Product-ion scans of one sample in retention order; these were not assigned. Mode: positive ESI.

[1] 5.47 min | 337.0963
# above 50% of base peak
149.0681; 188.9676; 195.9086; 243.8568
# 20-50%
192.8777; 286.1396; 286.8899; 299.8930; 335.2359
# 5-20%
145.1804

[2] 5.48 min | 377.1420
# above 50% of base peak
359.1412
# 20-50%
215.0607; 341.1301; 377.1450
# 5-20%
190.9579; 323.8659; 326.8651; 346.3799; 361.1823; 375.1562

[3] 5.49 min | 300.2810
# above 50% of base peak
282.2773
# 5-20%
170.0289; 252.2658; 264.2711; 280.1271; 283.2816; 300.2846
# below 5%
84.0815; 233.9628; 246.9261

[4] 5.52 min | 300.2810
# above 50% of base peak
282.2805
# 20-50%
150.9779
# 5-20%
184.9364; 196.1192; 224.1610; 239.0849; 265.2666; 266.0293; 267.2578; 296.9204

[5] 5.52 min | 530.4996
# above 50% of base peak
507.4963; 507.9790
# 20-50%
98.0661; 155.0971; 267.1482; 286.1207; 417.8121; 419.8334; 480.4865; 516.5074

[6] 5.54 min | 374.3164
# above 50% of base peak
255.2308; 374.3183
# 5-20%
117.9985; 151.1187; 284.8621; 285.1699; 330.9004; 353.1572; 356.9229; 365.1898

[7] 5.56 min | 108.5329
# above 50% of base peak
87.0025; 89.9527; 99.0154

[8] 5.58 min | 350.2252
# above 50% of base peak
140.0361
# 5-20%
140.0821; 141.0401; 173.1152; 202.0499; 282.8817; 321.9014; 331.2143; 334.1784; 340.8912

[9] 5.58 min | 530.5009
# above 50% of base peak
527.8299
# 20-50%
180.1013; 235.1515; 322.7239; 343.7785; 498.4847; 507.5048; 527.3229; 528.3406; 528.5181

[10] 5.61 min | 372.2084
# above 50% of base peak
162.0179; 268.2611
# 20-50%
182.0189
# 5-20%
172.0193; 263.1631; 270.9240; 321.1323; 339.1584; 342.0198; 355.1003

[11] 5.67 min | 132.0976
# above 50% of base peak
86.1000
# 20-50%
113.9636; 116.0694; 132.0997

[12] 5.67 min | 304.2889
# above 50% of base peak
212.2442; 268.9075; 288.1443
# 20-50%
199.0022; 219.0715; 250.9254; 266.9447; 272.1048; 289.1343
# 5-20%
206.2403

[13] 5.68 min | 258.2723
# above 50% of base peak
229.9472; 231.1537; 241.1106; 256.3009
# 20-50%
252.0307

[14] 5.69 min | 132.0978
# above 50% of base peak
86.0971; 113.9653

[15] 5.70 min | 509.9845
# above 50% of base peak
498.4988; 507.5089
# 20-50%
321.9277; 350.1970; 364.8651; 366.8839; 385.4591; 386.4723; 442.4676; 507.9922

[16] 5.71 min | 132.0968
# above 50% of base peak
86.0949; 113.9631
# 5-20%
115.0532

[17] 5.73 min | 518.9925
# above 50% of base peak
507.5003
# 20-50%
498.4978
# 5-20%
177.1069; 265.1749; 321.9357; 375.2231; 386.4775; 395.4845; 481.0026; 517.2783

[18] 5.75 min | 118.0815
# above 50% of base peak
118.0841
# 5-20%
96.5125

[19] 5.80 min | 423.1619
# above 50% of base peak
405.1608
# 5-20%
205.1990; 287.0650; 295.0190; 351.1322; 369.1395; 370.1332; 387.1473; 406.1732; 407.1548

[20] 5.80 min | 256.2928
# above 50% of base peak
95.0496; 185.1524; 193.8935; 195.1148
# 5-20%
83.0618

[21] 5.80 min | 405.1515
# above 50% of base peak
148.1201; 177.1036; 245.0559; 264.1772; 277.0027; 314.8480; 368.0419; 369.1404; 387.1479; 403.2414

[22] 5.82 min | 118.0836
# above 50% of base peak
118.0866
# 5-20%
100.0190

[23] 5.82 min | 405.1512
# above 50% of base peak
405.1571
# 20-50%
222.9673; 303.1598; 351.1378; 367.1454; 369.1331; 376.7708; 387.1477; 403.2083
# 5-20%
104.0590

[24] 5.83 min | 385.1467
# above 50% of base peak
287.1884; 367.1448
# 20-50%
243.1595; 306.8980; 368.1423
# 5-20%
270.1809; 306.1998; 324.2052; 373.1742; 375.8622

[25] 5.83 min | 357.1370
# above 50% of base peak
238.9348; 241.1776; 301.9222; 309.0352; 314.0996; 319.9983; 331.9635; 348.6982; 355.1556; 355.2382

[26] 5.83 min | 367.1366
# above 50% of base peak
287.1913
# 20-50%
213.1747; 223.1351; 259.1563; 269.1773; 288.1960; 305.2009; 307.7061; 323.2100; 365.2272

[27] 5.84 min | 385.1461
# above 50% of base peak
367.1476
# 20-50%
261.1689; 287.1860
# 5-20%
85.1030; 233.0169; 279.1943; 305.1967; 306.9027; 368.1637; 368.8749

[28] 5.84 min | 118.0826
# above 50% of base peak
118.0853
# 5-20%
100.0198; 100.9229

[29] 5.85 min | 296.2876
# above 50% of base peak
177.0101; 213.9256; 217.0721; 276.9300; 277.1737; 283.1149; 289.2996
# 20-50%
125.1024
# 5-20%
227.0768; 283.1786

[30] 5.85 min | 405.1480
# above 50% of base peak
239.1222; 270.2399; 292.9048; 299.3022; 367.1459; 369.1429; 385.1584; 388.8913; 401.1477
# 20-50%
166.1597

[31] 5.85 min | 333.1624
# above 50% of base peak
253.2124
# 20-50%
331.2047
# 5-20%
251.8727; 253.9897; 254.2192; 261.9236; 313.2292; 314.3003; 317.1832; 326.9135

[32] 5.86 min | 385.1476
# above 50% of base peak
367.1463
# 20-50%
194.9097; 243.1664; 261.1719; 269.1743; 287.1905; 305.2047; 333.1774; 368.1478
# 5-20%
225.1574

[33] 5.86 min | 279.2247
# above 50% of base peak
95.0836; 137.1320; 267.0594
# 20-50%
123.1165; 169.0990; 172.9725; 177.1308; 187.1437; 216.9010; 277.1678

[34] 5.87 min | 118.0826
# above 50% of base peak
82.0384

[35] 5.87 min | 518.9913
# above 50% of base peak
507.5017
# 20-50%
392.8857; 446.4485; 498.4915; 517.3493
# 5-20%
89.0654; 175.1241; 369.3780; 459.2944; 487.3108

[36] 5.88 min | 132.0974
# above 50% of base peak
132.0998
# 20-50%
86.0967
# 5-20%
118.0302

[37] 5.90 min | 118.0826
# above 50% of base peak
118.0849
# 5-20%
98.0233; 100.0221

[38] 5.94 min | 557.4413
# above 50% of base peak
227.1994; 278.1790; 488.7894; 518.8268; 548.7491
# 20-50%
89.0573; 191.1048; 418.8273; 539.7332; 555.3393

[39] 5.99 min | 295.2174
# above 50% of base peak
83.0198; 93.0691; 101.0585; 191.9397; 212.9155; 266.9478; 285.2026
# 5-20%
224.7589; 258.9561

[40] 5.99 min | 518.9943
# above 50% of base peak
498.4902
# 20-50%
167.0705; 177.1101; 321.9268; 345.8398; 368.9728; 374.1976; 502.4347; 503.3303; 507.5012

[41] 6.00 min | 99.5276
# above 50% of base peak
80.9924; 88.0222; 97.0278
# 5-20%
87.0000

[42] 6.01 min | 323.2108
# above 50% of base peak
247.1553; 251.0358; 274.1019
# 20-50%
220.0898; 230.9359; 233.1934; 279.0710; 295.2046; 321.2315
# 5-20%
291.0069

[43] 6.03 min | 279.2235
# above 50% of base peak
95.0877; 149.1326; 209.1562; 261.2180
# 20-50%
95.1043; 97.0917; 119.0867; 123.0789; 137.1328; 151.1495

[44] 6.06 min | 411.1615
# above 50% of base peak
243.1700; 287.1882; 331.2188; 344.0814; 347.2078; 349.2212; 393.1553; 395.1917
# 20-50%
324.9044; 328.8422

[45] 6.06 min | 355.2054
# above 50% of base peak
107.0700
# 20-50%
133.0636; 177.0541; 251.1723; 272.8812; 319.3741; 331.2174; 336.1990; 338.2108; 342.0346

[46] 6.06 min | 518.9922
# above 50% of base peak
498.4974; 507.4944
# 5-20%
224.1620; 387.2637; 413.1428; 426.0104; 430.1393; 465.2464; 480.4889; 508.0040

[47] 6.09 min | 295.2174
# above 50% of base peak
277.2141
# 20-50%
113.0947; 121.0982; 177.1325; 179.1461; 230.9259
# 5-20%
109.1014; 122.1069; 158.0271; 247.0834

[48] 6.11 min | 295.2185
# above 50% of base peak
277.2135
# 20-50%
151.1109; 278.2151; 295.2225
# 5-20%
147.1121; 169.1240; 231.2161; 258.9117; 277.2506; 293.1889

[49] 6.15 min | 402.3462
# above 50% of base peak
283.2616
# 5-20%
283.3171; 284.2673; 320.2841; 400.3452
# below 5%
110.0675; 285.2672; 319.1583; 355.1185; 369.1883

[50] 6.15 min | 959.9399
# above 50% of base peak
207.0606; 248.9359; 403.2277; 537.9862; 660.2695; 671.3653; 688.3639; 712.9653; 722.3454; 838.5676

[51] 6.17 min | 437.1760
# above 50% of base peak
419.1785
# 20-50%
341.2585; 375.2353; 383.1498; 401.1657; 421.1731
# 5-20%
323.9466; 365.1425; 420.1827; 435.1570

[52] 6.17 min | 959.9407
# above 50% of base peak
434.1861; 520.4140; 586.3123; 609.5620; 632.1987; 661.0616; 775.0853; 874.1202; 956.9211; 957.9628

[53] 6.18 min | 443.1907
# above 50% of base peak
363.3085; 419.1721; 421.1897; 437.1848; 438.1854
# 20-50%
134.0894; 139.0748; 211.0905; 253.1266; 283.0551

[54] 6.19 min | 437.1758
# above 50% of base peak
419.1792
# 5-20%
143.0860; 165.1043; 261.1858; 348.8763; 365.1377; 383.1493; 401.1646; 420.1767; 421.1782

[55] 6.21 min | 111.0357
# above 50% of base peak
99.5307
# 20-50%
79.5167; 98.5120
# 5-20%
74.9727; 90.5250; 99.5089; 108.5305; 108.6307

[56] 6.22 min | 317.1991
# above 50% of base peak
221.0872; 223.0712; 263.1327; 277.1540; 299.2201
# 5-20%
311.2070

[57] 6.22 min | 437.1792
# above 50% of base peak
419.1808
# 20-50%
230.9286; 287.1743; 365.1439; 383.1544; 384.3187; 401.1725; 415.9859; 420.1841
# 5-20%
284.8836

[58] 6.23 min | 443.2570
# above 50% of base peak
363.3102
# 20-50%
364.3132
# 5-20%
90.0613; 195.1205; 222.9700; 348.7635; 380.8675; 383.1531; 425.1711; 441.3114

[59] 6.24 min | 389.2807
# above 50% of base peak
135.0614; 387.1714
# 20-50%
97.1174; 147.0731; 150.0241; 256.8789; 282.8511; 369.1586; 370.8793; 376.4466

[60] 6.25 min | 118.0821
# above 50% of base peak
118.0862
# 5-20%
118.0381; 118.1102

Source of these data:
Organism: Homo sapiens
MS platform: maXis
Study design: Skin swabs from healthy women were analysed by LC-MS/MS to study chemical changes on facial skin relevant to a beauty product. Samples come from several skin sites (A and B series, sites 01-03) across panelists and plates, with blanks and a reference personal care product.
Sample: clinical group: healthy; extract: ethanol-water 1:1; method: C18 reverse phase, ESI positive, maXis; material: facial skin swab
Project: Shiseido skin samples
Accession: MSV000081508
